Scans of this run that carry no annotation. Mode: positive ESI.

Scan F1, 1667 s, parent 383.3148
> 91.0464 15
> 93.0654 8
> 95.0865 22
> 103.0507 21
> 104.0613 11
> 105.0680 15
> 109.0978 10
> 113.1099 11
> 121.0609 11
> 165.0931 18
> 227.1345 10
> 252.0551 16
> 273.0277 11
> 274.2492 12
> 277.2220 40
> 278.2128 19
> 279.7135 9
> 281.1963 10
> 291.2307 100
> 292.2382 12
> 295.2371 53
> 296.2294 14
> 339.0826 13
> 341.2038 11
> 347.2852 17
> 364.2973 17
> 365.3068 30
> 381.3295 26

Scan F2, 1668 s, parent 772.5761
> 125.1004 3
> 126.0394 3
> 277.7330 4
> 280.1298 3
> 284.2551 3
> 291.2196 3
> 301.1680 3
> 331.2465 7
> 345.1550 3
> 373.1269 6
> 374.2893 9
> 396.3029 3
> 410.3913 3
> 411.3661 7
> 423.3068 100
> 424.3219 17
> 429.2405 3
> 462.0823 3
> 503.8201 3
> 588.3800 3
> 591.3527 3
> 659.8031 3
> 677.4808 5
> 678.5015 3
> 711.4814 3
> 755.5519 8
> 756.5311 8
> 772.5748 96

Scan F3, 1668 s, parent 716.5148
> 91.0499 8
> 103.0367 19
> 107.0820 7
> 109.1027 5
> 121.0983 5
> 147.0995 4
> 274.1776 7
> 277.2082 4
> 295.2191 5
> 315.2490 6
> 316.1145 13
> 323.2585 6
> 347.2144 4
> 352.3033 5
> 355.2794 14
> 357.1326 6
> 368.2282 6
> 373.1129 5
> 435.2892 6
> 465.3360 5
> 517.2899 39
> 518.2772 11
> 579.5305 11
> 617.4849 4
> 621.4174 13
> 713.4313 19
> 714.4314 15
> 716.5105 100

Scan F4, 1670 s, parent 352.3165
> 93.0596 5
> 95.0841 13
> 97.0574 10
> 105.0686 4
> 109.1003 12
> 127.1411 6
> 151.0987 7
> 167.0713 5
> 183.2192 4
> 214.1203 4
> 245.1430 3
> 270.0224 3
> 285.2171 3
> 289.2786 4
> 301.1878 4
> 307.2919 23
> 308.2912 8
> 309.3135 4
> 314.0284 4
> 317.2726 11
> 318.2686 4
> 322.1456 5
> 335.2922 100
> 336.2968 30
> 336.7481 3
> 337.2961 7
> 343.1756 4
> 349.2602 4

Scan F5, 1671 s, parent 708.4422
> 95.0843 9
> 97.0278 4
> 121.1008 5
> 127.0404 3
> 265.2553 11
> 291.2301 6
> 335.2566 4
> 355.2612 4
> 373.2693 11
> 374.2858 3
> 391.2863 19
> 392.2856 7
> 409.2937 22
> 410.2915 6
> 487.2914 3
> 493.3460 26
> 494.3521 10
> 511.3587 100
> 512.3633 39
> 513.3687 7
> 565.5167 36
> 566.5248 15
> 567.5147 9
> 613.4271 11
> 614.4411 7
> 689.4790 14
> 690.4956 6
> 706.5046 53

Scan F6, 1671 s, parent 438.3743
> 89.0559 6
> 105.0658 6
> 111.1200 4
> 133.0818 19
> 159.1148 3
> 177.1065 3
> 190.9070 5
> 234.2007 3
> 239.1429 5
> 271.2193 7
> 271.3210 4
> 315.2933 6
> 316.2987 5
> 322.3126 4
> 323.0307 4
> 343.1473 4
> 357.1422 21
> 358.1518 6
> 369.2971 4
> 377.3217 5
> 383.3004 3
> 386.0813 4
> 393.8330 3
> 400.8549 4
> 418.2800 3
> 421.3513 100
> 422.3504 21
> 436.1353 3

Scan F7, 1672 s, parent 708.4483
> 97.0265 6
> 109.0294 2
> 109.1017 3
> 121.1003 4
> 127.0369 6
> 265.2509 12
> 266.2576 4
> 291.2311 5
> 349.2623 3
> 355.2580 3
> 373.2761 7
> 391.2833 16
> 392.2824 5
> 409.2930 18
> 410.2964 7
> 427.3008 2
> 493.3512 26
> 494.3495 11
> 495.3437 2
> 511.3603 100
> 512.3641 26
> 513.3671 7
> 565.5148 21
> 566.5170 11
> 613.4293 5
> 689.4693 7
> 690.4818 3
> 706.5040 34

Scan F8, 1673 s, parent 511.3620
> 95.0770 63
> 96.0792 31
> 98.0759 28
> 105.0707 69
> 107.0807 57
> 109.1138 25
> 110.0511 38
> 119.0851 32
> 127.0333 30
> 265.2452 100
> 295.2510 40
> 309.2593 25
> 327.2165 38
> 337.2713 26
> 339.2916 44
> 345.2530 26
> 357.1518 25
> 359.1200 26
> 373.1276 48
> 386.1539 31
> 397.2638 28
> 450.3075 33
> 468.0546 31
> 477.3067 28
> 495.3762 42
> 497.4487 26
> 508.5475 58
> 509.4541 74

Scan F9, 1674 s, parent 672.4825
> 103.0441 10
> 105.0725 7
> 267.2094 7
> 279.1569 9
> 283.2111 10
> 305.2400 9
> 330.2087 11
> 335.2464 6
> 339.1242 6
> 357.1442 26
> 358.1675 10
> 371.2321 7
> 391.2865 8
> 392.2852 7
> 399.2384 6
> 409.2877 9
> 423.3192 10
> 424.3458 6
> 473.2627 66
> 474.2554 16
> 493.3582 8
> 511.3541 17
> 512.3648 16
> 577.3974 11
> 655.4654 8
> 659.4573 7
> 670.5202 8
> 672.4819 100

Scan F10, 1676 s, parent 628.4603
> 103.0352 34
> 113.1054 4
> 289.1704 4
> 291.2292 4
> 316.1060 4
> 341.1785 5
> 345.2064 3
> 357.1265 8
> 357.2120 4
> 358.1357 5
> 383.2137 10
> 393.3594 7
> 399.1876 4
> 401.2196 4
> 411.2192 4
> 411.3514 9
> 412.3669 8
> 429.2308 100
> 429.3674 10
> 430.2348 21
> 609.4530 5
> 609.5695 5
> 610.4476 4
> 611.4767 5
> 612.4415 5
> 625.5024 6
> 626.4211 7
> 628.4604 67

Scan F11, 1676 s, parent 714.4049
> 107.0927 2
> 141.1085 2
> 286.7013 2
> 308.3022 2
> 315.1786 2
> 357.1478 3
> 373.3053 2
> 383.7334 2
> 386.2362 4
> 393.2720 3
> 446.9194 2
> 514.3679 3
> 523.4739 3
> 534.3494 2
> 551.3561 4
> 616.4598 4
> 622.1901 3
> 642.3732 2
> 679.4342 2
> 694.6790 2
> 700.5223 3
> 709.6315 2
> 711.5040 3
> 711.6520 3
> 712.4969 8
> 712.6849 5
> 712.8647 3
> 714.4091 100

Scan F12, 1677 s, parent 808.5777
> 102.0545 16
> 109.1011 27
> 119.0814 32
> 335.0875 17
> 346.2129 16
> 376.1992 16
> 377.2123 17
> 382.1314 16
> 384.2915 17
> 409.3055 22
> 423.3020 28
> 438.0797 16
> 438.3180 15
> 482.3415 15
> 496.0824 18
> 497.3277 36
> 499.3696 19
> 599.3907 17
> 602.4924 18
> 620.5199 15
> 621.5112 15
> 658.4487 23
> 740.4553 16
> 752.2349 16
> 757.4300 17
> 775.4662 15
> 791.5643 15
> 808.5854 100

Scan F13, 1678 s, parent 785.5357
> 117.0886 37
> 125.1028 37
> 133.0871 60
> 184.0893 50
> 265.1727 65
> 285.2753 100
> 294.1850 39
> 308.7241 35
> 309.1780 37
> 326.6948 39
> 337.7560 36
> 349.7824 37
> 357.1514 40
> 384.2486 35
> 391.3409 35
> 397.2298 53
> 412.9921 35
> 423.3014 44
> 424.2918 56
> 436.2809 48
> 449.7916 35
> 482.5670 34
> 497.2723 48
> 511.3666 35
> 661.4392 45
> 768.4669 45
> 777.5263 59
> 778.0472 47

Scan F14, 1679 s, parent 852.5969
> 95.0765 28
> 123.0926 20
> 131.0712 24
> 150.1341 25
> 261.0983 38
> 285.2099 21
> 292.0544 63
> 309.1863 25
> 357.1555 20
> 385.1566 24
> 407.3983 20
> 417.3592 23
> 423.2894 34
> 454.3100 23
> 456.1819 21
> 456.3076 22
> 484.3712 23
> 493.2790 22
> 536.2878 24
> 542.1691 20
> 547.4004 20
> 586.3329 21
> 598.3499 21
> 713.3912 33
> 714.3887 20
> 837.5886 26
> 850.2761 21
> 852.6042 100

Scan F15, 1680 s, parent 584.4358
> 103.0384 26
> 141.1571 5
> 159.0792 5
> 263.0804 4
> 269.1119 5
> 276.1270 5
> 279.1473 6
> 283.2750 9
> 293.2621 5
> 302.2790 5
> 307.3190 4
> 309.1857 7
> 318.8152 5
> 336.2311 6
> 339.1951 7
> 355.2575 5
> 357.1881 7
> 359.2087 5
> 385.2059 100
> 386.2097 30
> 387.2125 7
> 432.3033 5
> 498.3391 5
> 547.3097 5
> 550.3506 5
> 581.3757 9
> 582.6096 5
> 584.4329 41

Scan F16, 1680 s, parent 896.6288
> 133.0868 57
> 175.1140 61
> 275.2367 69
> 284.0865 89
> 289.2607 80
> 292.2365 65
> 327.2072 74
> 338.1453 70
> 345.9039 59
> 355.1907 67
> 358.1331 78
> 363.7317 100
> 371.2532 65
> 386.1713 91
> 446.1314 74
> 468.2865 74
> 471.3400 96
> 487.3531 69
> 498.3604 72
> 510.3542 89
> 539.3942 70
> 560.3760 76
> 576.3406 78
> 635.7090 70
> 691.3130 69
> 701.3506 78
> 749.4893 59
> 789.5135 61

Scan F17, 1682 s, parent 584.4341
> 103.0334 13
> 105.0647 8
> 108.0401 5
> 130.0380 7
> 133.0979 6
> 146.0625 6
> 236.9850 6
> 265.2075 5
> 271.0746 5
> 283.2530 5
> 291.2189 5
> 297.1555 6
> 306.2841 5
> 311.2453 5
> 313.2584 8
> 341.1969 6
> 367.1949 11
> 371.2111 6
> 375.2355 5
> 385.2041 100
> 386.2079 15
> 387.1988 9
> 388.2263 5
> 409.3031 6
> 569.4261 9
> 581.3577 7
> 582.4059 6
> 582.6268 8

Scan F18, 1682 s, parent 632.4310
> 105.0700 5
> 109.0927 7
> 120.0890 5
> 121.0566 5
> 264.1770 4
> 276.2890 4
> 291.2303 12
> 328.7549 5
> 333.2381 4
> 335.2350 8
> 349.2357 4
> 351.3008 10
> 353.2807 4
> 401.2199 8
> 403.7933 4
> 404.2029 7
> 430.2526 4
> 460.3106 4
> 499.2781 4
> 595.4197 4
> 613.4084 5
> 615.4245 7
> 616.4445 4
> 616.8622 5
> 617.4372 7
> 629.5181 4
> 630.4889 7
> 632.4282 100

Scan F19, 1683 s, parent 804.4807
> 91.0522 33
> 97.0205 27
> 105.0646 25
> 137.0568 18
> 255.1713 17
> 263.0966 25
> 270.2875 17
> 281.1015 84
> 282.0971 22
> 323.7172 22
> 326.2176 16
> 327.2818 26
> 345.2847 24
> 347.3251 17
> 358.1376 16
> 407.1317 47
> 408.1271 21
> 416.3134 42
> 422.1648 20
> 423.3007 24
> 425.1449 100
> 426.1620 24
> 465.3145 16
> 565.5070 33
> 590.3546 26
> 709.4575 16
> 769.4979 19
> 787.5670 21

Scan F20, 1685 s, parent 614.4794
> 103.0639 3
> 107.0710 3
> 119.0419 3
> 133.0872 6
> 255.1555 4
> 273.2087 3
> 283.1768 4
> 287.2234 3
> 291.2308 30
> 293.1661 5
> 303.2468 3
> 307.2590 4
> 309.1951 5
> 313.1947 6
> 315.2850 5
> 317.2486 4
> 335.2455 9
> 371.2249 4
> 399.2371 22
> 415.2525 100
> 416.2571 14
> 419.3153 3
> 525.3732 26
> 553.4581 3
> 597.4585 62
> 598.4671 24
> 601.4279 35
> 614.4836 87

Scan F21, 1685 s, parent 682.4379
> 95.0752 8
> 97.0241 6
> 109.0932 14
> 111.1170 7
> 127.0309 7
> 267.2758 8
> 291.2033 11
> 316.1983 7
> 335.1618 100
> 336.1618 20
> 337.1687 10
> 353.1898 6
> 357.1469 49
> 358.1566 6
> 373.1230 13
> 376.1927 16
> 394.3006 11
> 411.3152 27
> 412.3149 11
> 429.3127 6
> 467.3278 38
> 468.3412 22
> 485.3426 99
> 486.3467 56
> 487.3249 9
> 629.3881 6
> 679.4615 7
> 680.4160 10

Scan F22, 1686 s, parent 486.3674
> 91.0509 18
> 107.0492 15
> 117.0718 25
> 119.0851 17
> 121.0564 18
> 133.0774 19
> 261.2196 20
> 284.1819 22
> 287.2539 10
> 291.2272 27
> 293.1659 14
> 301.2403 11
> 305.2469 100
> 306.2510 34
> 307.2051 9
> 311.1851 24
> 315.1874 28
> 316.1843 14
> 329.1905 30
> 335.2614 22
> 349.2835 11
> 411.3004 15
> 451.3087 19
> 469.3508 40
> 470.3531 12
> 483.4784 11
> 484.4810 15
> 486.3723 10

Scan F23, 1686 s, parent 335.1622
> 89.0692 52
> 101.0094 48
> 105.0713 50
> 107.9459 12
> 108.0420 100
> 109.0960 41
> 110.0451 40
> 121.0946 34
> 126.0556 41
> 133.0709 39
> 146.0982 39
> 173.0270 37
> 258.2940 30
> 271.1908 22
> 292.1707 40
> 301.2423 37
> 319.2827 28
> 331.8986 38
> 333.2428 42

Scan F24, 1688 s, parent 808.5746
> 91.0511 16
> 95.0769 8
> 119.0467 8
> 159.1084 8
> 307.2576 8
> 335.2617 9
> 335.7392 8
> 336.2617 9
> 357.1737 13
> 387.0583 8
> 389.2851 9
> 406.2956 10
> 515.3928 8
> 555.3216 8
> 564.1611 8
> 647.3732 16
> 650.4468 8
> 657.4866 11
> 658.4576 20
> 659.6275 8
> 667.8379 8
> 690.9093 9
> 716.5987 10
> 735.3179 8
> 791.5341 18
> 792.5718 17
> 794.5287 15
> 808.5762 100

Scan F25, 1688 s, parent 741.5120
> 105.0348 15
> 109.0970 17
> 111.1097 12
> 130.0381 19
> 285.2752 32
> 297.2367 19
> 308.7476 14
> 309.1964 44
> 316.1258 16
> 327.7613 38
> 329.2938 22
> 330.3048 13
> 339.7175 20
> 353.2110 26
> 355.2408 22
> 387.9106 12
> 397.2281 19
> 429.2811 15
> 430.2676 21
> 441.2585 23
> 535.3773 13
> 551.5002 100
> 552.4900 50
> 653.8743 13
> 723.5245 13
> 733.0046 38
> 733.4743 22
> 739.4755 21

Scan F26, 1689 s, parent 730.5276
> 105.0681 7
> 119.0977 7
> 185.1304 7
> 255.2270 24
> 279.1718 7
> 285.1564 7
> 291.1305 10
> 317.1268 7
> 321.7084 7
> 327.2686 9
> 353.2491 7
> 358.1734 7
> 387.2945 8
> 415.2460 9
> 455.1216 7
> 549.3052 7
> 591.1431 8
> 591.5273 100
> 592.5366 43
> 611.3683 10
> 619.3586 9
> 698.4792 7
> 712.5768 10
> 713.4846 35
> 714.4796 12
> 715.5114 13
> 728.5563 27
> 730.5237 91

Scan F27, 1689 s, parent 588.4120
> 101.0596 46
> 120.0408 45
> 123.0842 59
> 130.0755 47
> 141.1108 98
> 266.1686 43
> 270.7049 42
> 283.2108 43
> 289.1629 45
> 295.2339 57
> 299.7921 55
> 306.2939 56
> 311.1870 55
> 317.2600 43
> 319.0886 49
> 349.2352 52
> 409.3320 51
> 412.4038 66
> 445.2617 100
> 447.3271 61
> 475.3669 48
> 486.3552 51
> 502.1366 52
> 509.4273 46
> 537.3996 43
> 570.3998 73
> 585.3705 59
> 586.3904 69

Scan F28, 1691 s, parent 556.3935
> 91.0494 3
> 105.0695 5
> 119.0878 3
> 129.0650 3
> 131.0838 3
> 133.1004 3
> 270.2018 2
> 291.2399 2
> 321.2576 4
> 322.2627 2
> 323.2748 6
> 339.2704 13
> 340.2739 5
> 341.2753 3
> 371.2335 3
> 485.3359 11
> 487.3542 35
> 488.3599 11
> 503.3504 100
> 504.3538 28
> 505.3606 29
> 506.3604 4
> 556.3965 39

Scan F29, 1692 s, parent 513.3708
> 91.0568 51
> 95.0439 52
> 97.0937 65
> 99.0759 64
> 100.9654 52
> 117.0788 64
> 132.0685 46
> 133.0848 75
> 149.1295 49
> 258.0649 48
> 273.1845 54
> 287.2228 48
> 291.2382 91
> 325.2834 48
> 327.1886 82
> 329.2455 50
> 333.2279 60
> 339.1506 46
> 357.1376 100
> 359.3125 74
> 360.3021 48
> 372.0579 51
> 472.1060 48
> 473.3006 48
> 494.3513 56
> 510.5597 51
> 511.2776 70
> 511.5174 79

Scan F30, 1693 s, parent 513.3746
> 99.0607 21
> 105.0623 61
> 106.0697 37
> 108.0895 21
> 117.0960 28
> 133.0878 35
> 260.1511 27
> 288.7338 22
> 291.2277 100
> 292.2343 44
> 301.1261 21
> 305.2451 32
> 327.1888 38
> 330.2062 22
> 339.2856 21
> 359.2849 27
> 361.2815 27
> 391.2632 22
> 399.4179 23
> 409.3341 25
> 436.4360 23
> 479.6978 23
> 499.3414 23
> 509.5779 21
> 510.5574 58
> 510.6749 27
> 511.3090 29
> 511.5608 44

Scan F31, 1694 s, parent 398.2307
> 105.0340 3
> 121.0288 10
> 123.1110 2
> 149.0292 7
> 149.1355 2
> 251.0792 2
> 266.0908 3
> 267.0786 2
> 267.1888 3
> 268.0906 6
> 277.2229 3
> 287.2361 2
> 295.2173 4
> 296.1191 2
> 341.1523 2
> 357.1408 23
> 358.1588 4
> 359.1374 2
> 361.2688 4
> 362.2780 2
> 365.3224 3
> 369.1830 5
> 370.2003 2
> 379.2626 2
> 380.3299 2
> 396.3216 11
> 396.4485 17
> 398.2307 100

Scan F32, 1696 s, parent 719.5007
> 133.0814 18
> 285.2740 33
> 291.2192 10
> 295.6939 12
> 305.7492 13
> 309.1891 9
> 327.7659 23
> 329.3015 25
> 335.2421 13
> 353.2192 22
> 371.7892 9
> 443.2771 13
> 505.3629 9
> 523.3926 8
> 525.3862 14
> 569.3943 35
> 570.4128 17
> 579.5189 15
> 627.4370 9
> 703.4938 19
> 704.5020 10
> 705.5059 15
> 710.9910 22
> 711.4852 24
> 711.9874 15
> 716.5010 9
> 717.4887 15
> 719.4983 100

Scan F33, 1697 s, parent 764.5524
> 117.0910 2
> 119.0824 1
> 121.0725 1
> 135.1011 2
> 147.1053 1
> 270.1916 2
> 279.1587 1
> 289.2187 2
> 291.2376 7
> 317.2553 2
> 335.2531 3
> 343.2043 2
> 363.2545 1
> 423.3044 2
> 429.2467 2
> 487.2866 3
> 555.3759 3
> 573.3996 2
> 613.4331 12
> 614.4238 7
> 632.5549 2
> 671.4687 1
> 673.4551 1
> 747.5227 10
> 748.5293 7
> 749.5090 2
> 761.5956 2
> 764.5512 100

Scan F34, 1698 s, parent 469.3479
> 113.0297 30
> 149.1343 27
> 198.0904 28
> 273.2520 29
> 317.2041 33
> 337.3938 35
> 343.1373 29
> 351.3345 32
> 353.1949 27
> 353.3348 27
> 358.1213 42
> 359.3011 32
> 391.3513 34
> 396.0687 28
> 397.3070 61
> 398.1427 34
> 404.1431 27
> 415.3161 100
> 420.0874 34
> 429.3914 27
> 433.3621 32
> 437.3285 30
> 442.3642 28
> 451.3408 52
> 453.3223 27
> 467.1345 42
> 467.2973 45
> 469.3441 92

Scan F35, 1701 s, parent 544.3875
> 96.0795 6
> 107.0842 8
> 112.0785 5
> 121.0690 6
> 123.0931 6
> 133.0845 9
> 264.1625 5
> 273.2240 5
> 291.2256 8
> 292.0587 16
> 313.2050 6
> 315.1636 13
> 329.2186 6
> 345.2758 5
> 371.2068 6
> 387.2555 5
> 397.3767 6
> 398.3268 9
> 399.3822 6
> 404.2499 5
> 405.3098 5
> 426.1205 13
> 436.0830 5
> 528.3812 11
> 529.3787 10
> 542.1816 7
> 542.4297 12
> 544.3806 100

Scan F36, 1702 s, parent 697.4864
> 95.0824 17
> 97.0246 15
> 109.1029 14
> 117.0910 10
> 127.0400 10
> 133.0936 14
> 265.1653 13
> 285.2806 33
> 295.6860 17
> 305.7495 13
> 327.1980 11
> 327.7580 35
> 328.2525 23
> 329.3098 24
> 349.7863 12
> 350.2673 15
> 355.2260 10
> 379.2956 12
> 397.2635 12
> 413.2924 10
> 417.3463 10
> 481.3521 35
> 499.3562 100
> 500.3650 33
> 688.9788 28
> 689.4719 25
> 695.4244 10
> 697.4891 56

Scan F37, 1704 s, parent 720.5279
> 117.0840 2
> 121.0633 6
> 133.0801 4
> 271.1837 3
> 291.2359 6
> 299.1905 4
> 305.2418 2
> 335.2558 5
> 337.2414 2
> 373.2613 2
> 399.2449 2
> 443.2479 3
> 511.3627 3
> 512.3694 3
> 529.3577 2
> 569.4046 15
> 570.4272 5
> 579.5226 6
> 627.4539 2
> 667.5316 2
> 685.4954 3
> 686.5137 2
> 703.4958 12
> 704.4951 7
> 705.5364 2
> 717.4016 3
> 718.5723 2
> 720.5229 100

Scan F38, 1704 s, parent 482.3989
> 93.0654 2
> 105.0718 5
> 107.0751 3
> 133.0843 7
> 134.0806 2
> 280.1305 2
> 283.1729 100
> 284.1675 9
> 285.1837 3
> 291.2220 4
> 301.2714 2
> 335.2637 4
> 421.3762 2
> 465.3774 24
> 465.5285 3
> 466.3811 7
> 480.3718 3

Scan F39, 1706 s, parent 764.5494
> 91.0516 1
> 105.0625 2
> 119.0840 2
> 121.0630 4
> 130.0310 1
> 261.2239 2
> 291.2305 5
> 292.2309 1
> 317.2439 2
> 331.2475 1
> 333.2465 2
> 335.2474 1
> 343.2031 2
> 353.2079 1
> 487.2921 2
> 488.2827 1
> 555.3945 1
> 573.4067 1
> 574.4084 1
> 613.4244 14
> 614.4288 6
> 671.4554 2
> 672.4548 1
> 747.5220 13
> 748.5256 8
> 749.5402 1
> 762.5601 2
> 764.5483 100

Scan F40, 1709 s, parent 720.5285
> 119.0471 2
> 121.0709 3
> 131.0745 1
> 289.2216 2
> 291.2329 5
> 299.1884 1
> 317.2428 4
> 331.2616 2
> 335.2525 7
> 336.2627 1
> 357.2263 2
> 423.3106 2
> 425.3227 1
> 443.2621 5
> 444.2573 1
> 511.3683 2
> 529.3760 2
> 569.3988 24
> 570.4102 8
> 577.5188 1
> 579.5296 2
> 627.4421 5
> 628.4572 2
> 703.4972 19
> 704.4927 11
> 705.4958 3
> 718.5233 3
> 720.5209 100

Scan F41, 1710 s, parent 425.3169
> 93.0673 4
> 95.0866 3
> 108.0881 3
> 123.1119 3
> 149.0228 5
> 254.1967 2
> 265.1835 2
> 270.8290 2
> 279.1705 3
> 298.0514 2
> 298.1977 2
> 301.1118 2
> 308.2924 2
> 311.2827 3
> 335.2399 6
> 345.3232 2
> 354.2558 4
> 371.2499 9
> 372.2630 5
> 373.2951 2
> 391.3680 4
> 423.3090 100

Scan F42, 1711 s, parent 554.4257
> 95.0756 5
> 101.0612 7
> 255.2279 100
> 256.2265 19
> 280.7532 5
> 294.1237 4
> 299.2579 6
> 313.2753 10
> 327.2080 7
> 339.2734 4
> 342.7305 5
> 343.2749 7
> 352.3206 5
> 354.6908 5
> 356.2615 5
> 357.1328 5
> 358.2805 4
> 371.2327 8
> 387.3164 8
> 410.4160 6
> 492.5294 4
> 501.3777 5
> 503.3330 7
> 535.3412 4
> 537.3967 39
> 539.4163 5
> 552.3424 12
> 552.6013 14

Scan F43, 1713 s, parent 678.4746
> 107.0785 9
> 131.0738 6
> 133.0858 6
> 273.2128 8
> 283.1743 6
> 291.2285 25
> 293.1828 6
> 305.2344 7
> 313.2014 10
> 323.1964 6
> 329.3001 9
> 330.2070 11
> 331.2487 6
> 335.1650 40
> 349.2726 7
> 367.2657 10
> 399.2369 6
> 444.2690 6
> 525.3737 31
> 526.3792 7
> 537.4882 12
> 538.4734 8
> 544.3747 7
> 583.4191 9
> 659.4725 24
> 660.4736 18
> 675.4599 6
> 676.4909 100

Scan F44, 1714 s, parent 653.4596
> 89.0570 20
> 117.0868 54
> 133.0856 89
> 265.1755 21
> 283.1638 31
> 285.2795 100
> 286.2812 27
> 295.6860 26
> 305.7520 60
> 306.2423 28
> 309.1912 50
> 327.1973 20
> 327.7581 39
> 328.2459 23
> 329.3022 88
> 349.7736 28
> 350.2672 23
> 353.2117 42
> 375.2215 22
> 397.2338 46
> 415.2557 29
> 505.4172 20
> 593.4685 24
> 635.3923 28
> 644.9336 87
> 651.3346 25
> 651.4689 25
> 653.4675 64

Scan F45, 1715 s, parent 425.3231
> 105.0746 3
> 109.1139 2
> 110.1071 2
> 126.0363 8
> 127.1037 2
> 149.0198 7
> 278.0280 2
> 281.1396 3
> 284.1594 2
> 287.2348 2
> 291.2252 9
> 292.2379 6
> 300.1693 2
> 315.0292 2
> 329.0191 2
> 353.2529 5
> 354.2557 2
> 365.1888 2
> 371.2615 9
> 386.1630 3
> 389.3850 3
> 392.2983 3
> 406.2751 22
> 407.2770 6
> 408.2906 4
> 422.8962 2
> 423.1392 2
> 423.3073 100

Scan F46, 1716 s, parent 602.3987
> 91.0530 5
> 123.1033 5
> 269.7159 6
> 273.2431 5
> 277.2109 7
> 305.2438 5
> 307.2923 5
> 320.3045 5
> 322.2605 5
> 339.0703 5
> 343.1748 6
> 355.2638 6
> 357.1444 8
> 358.1629 5
> 359.3156 5
> 369.1030 5
> 416.2614 6
> 434.2546 5
> 441.3168 6
> 466.0472 5
> 490.2839 6
> 528.2898 6
> 533.3317 5
> 547.3325 5
> 565.4151 7
> 567.3882 7
> 600.4626 14
> 602.3976 100

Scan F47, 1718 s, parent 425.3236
> 98.0993 3
> 99.0155 6
> 106.0683 3
> 107.0507 3
> 119.0861 5
> 126.0354 7
> 127.1052 3
> 159.1206 4
> 291.2247 9
> 292.2350 4
> 313.2022 5
> 325.2421 3
> 327.1527 3
> 338.9335 3
> 353.2574 4
> 354.2567 4
> 365.1938 6
> 367.0620 3
> 371.2693 11
> 372.2640 5
> 372.3976 3
> 392.2320 3
> 406.2782 40
> 407.2838 13
> 410.3440 3
> 422.8164 3
> 423.3081 100
> 423.7205 4

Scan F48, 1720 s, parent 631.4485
> 119.0808 9
> 133.0903 20
> 269.1813 19
> 285.2732 20
> 291.2317 25
> 305.2368 8
> 309.1982 12
> 313.2028 10
> 329.3066 19
> 331.2683 10
> 335.2548 31
> 337.2123 12
> 355.2159 45
> 395.3645 34
> 396.3704 21
> 399.2408 14
> 413.3750 100
> 414.3814 51
> 431.3752 9
> 432.3804 9
> 481.3462 47
> 482.3559 11
> 539.3829 21
> 540.3911 12
> 557.3987 10
> 615.4419 46
> 616.4429 18
> 631.4420 12

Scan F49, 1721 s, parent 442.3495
> 91.0521 10
> 105.0662 6
> 107.0511 6
> 119.0541 4
> 121.0639 3
> 285.1708 5
> 291.2298 100
> 292.2366 20
> 293.2411 2
> 299.1930 5
> 305.2392 3
> 349.2701 2
> 425.3254 7

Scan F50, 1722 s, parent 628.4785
> 91.0516 4
> 95.0843 3
> 105.0649 6
> 117.0834 3
> 133.0863 7
> 283.1735 5
> 283.2748 3
> 285.2716 12
> 295.6868 4
> 297.2556 4
> 305.2411 3
> 309.1964 5
> 327.7563 4
> 328.2475 3
> 329.3021 14
> 335.2661 3
> 353.2111 8
> 355.2154 5
> 395.3676 33
> 396.3636 14
> 413.3759 100
> 414.3785 39
> 415.3841 3
> 431.3920 15
> 441.3061 4
> 481.3357 5
> 615.4471 6
> 622.9501 4

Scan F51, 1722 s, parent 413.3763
> 93.0544 15
> 101.0753 16
> 105.0611 30
> 107.0905 15
> 109.0790 16
> 111.1112 16
> 121.0857 14
> 131.0896 20
> 264.1704 16
> 269.2504 14
> 271.2129 16
> 273.2238 18
> 277.2197 14
> 307.2121 14
> 335.2507 15
> 340.2602 18
> 373.0999 17
> 373.2885 15
> 375.3391 18
> 379.3259 14
> 380.3174 17
> 384.3650 15
> 394.3007 15
> 395.3734 93
> 397.3024 25
> 398.1596 23
> 411.3586 28
> 413.3725 100

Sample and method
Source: Bacteria (unidentified marine isolate)
Instrument: micrOTOF-Q II
Preparation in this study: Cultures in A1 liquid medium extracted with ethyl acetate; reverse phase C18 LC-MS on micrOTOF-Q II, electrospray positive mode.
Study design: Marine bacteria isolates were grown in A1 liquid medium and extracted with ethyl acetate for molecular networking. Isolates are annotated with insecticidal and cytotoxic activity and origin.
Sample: insecticidal activity class: C; extract: ethyl acetate; method: C18 reverse phase, ESI positive, micrOTOF-Q II; material: bacterial culture extract; medium: A1 liquid medium
Title: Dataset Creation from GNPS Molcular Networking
